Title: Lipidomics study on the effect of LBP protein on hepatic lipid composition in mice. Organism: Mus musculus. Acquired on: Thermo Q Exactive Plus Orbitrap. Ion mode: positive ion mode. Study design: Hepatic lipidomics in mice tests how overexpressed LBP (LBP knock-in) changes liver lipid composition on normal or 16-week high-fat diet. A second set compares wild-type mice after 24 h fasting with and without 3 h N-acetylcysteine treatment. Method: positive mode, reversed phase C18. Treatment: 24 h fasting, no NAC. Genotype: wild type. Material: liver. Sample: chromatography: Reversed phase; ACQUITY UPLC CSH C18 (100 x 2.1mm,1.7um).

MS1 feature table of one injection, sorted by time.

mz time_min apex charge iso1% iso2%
839.6995 12.02 1.7e6 - - -
1430.1831 12.02 9.0e5 1 124 -
1288.0604 12.02 7.8e5 - - -
1232.8038 12.02 5.5e5 1 66 -
300.1437 12.02 5.3e5 - - -
621.5447 12.04 7.2e6 1 46 10
680.4783 12.04 1.5e6 - - -
265.2518 12.04 6.3e5 - - -
693.5645 12.05 2.0e6 1 36 -
688.6110 12.05 1.6e6 1 47 -
594.5813 12.05 1.5e6 - - -
668.6072 12.05 6.9e5 - - -
762.6334 12.05 6.5e5 - - -
770.5607 12.05 5.6e5 - - -
605.6053 12.07 1.4e6 - - -
552.5698 12.07 1.1e6 - - -
1187.7479 12.09 8.2e5 - - -
762.5929 12.09 6.0e5 - - -
771.6361 12.12 2.2e6 1 54 -
826.6658 12.12 9.8e5 1 49 -
650.5715 12.12 6.8e5 - - -
804.5495 12.12 6.8e5 - - -
828.5498 12.12 6.0e5 - - -
868.6758 12.14 2.9e6 1 50 18
641.5114 12.14 9.6e5 - - -
700.5866 12.16 2.3e6 1 45 -
365.3040 12.16 1.4e6 - - -
1208.8038 12.16 1.4e6 1 56 28
652.6237 12.16 1.1e6 - - -
874.6667 12.16 1.0e6 - - -
1191.7777 12.16 1.0e6 1 56 32
610.6127 12.16 9.7e5 - - -
711.5135 12.16 9.0e5 1 45 -
832.5815 12.16 6.1e5 - - -
834.6783 12.16 5.5e5 - - -
615.4949 12.16 4.9e5 - - -
685.5160 12.18 7.3e6 1 47 15
758.6045 12.18 5.7e6 1 48 -
629.5496 12.18 5.5e6 1 47 12
745.6206 12.18 1.4e6 - - -
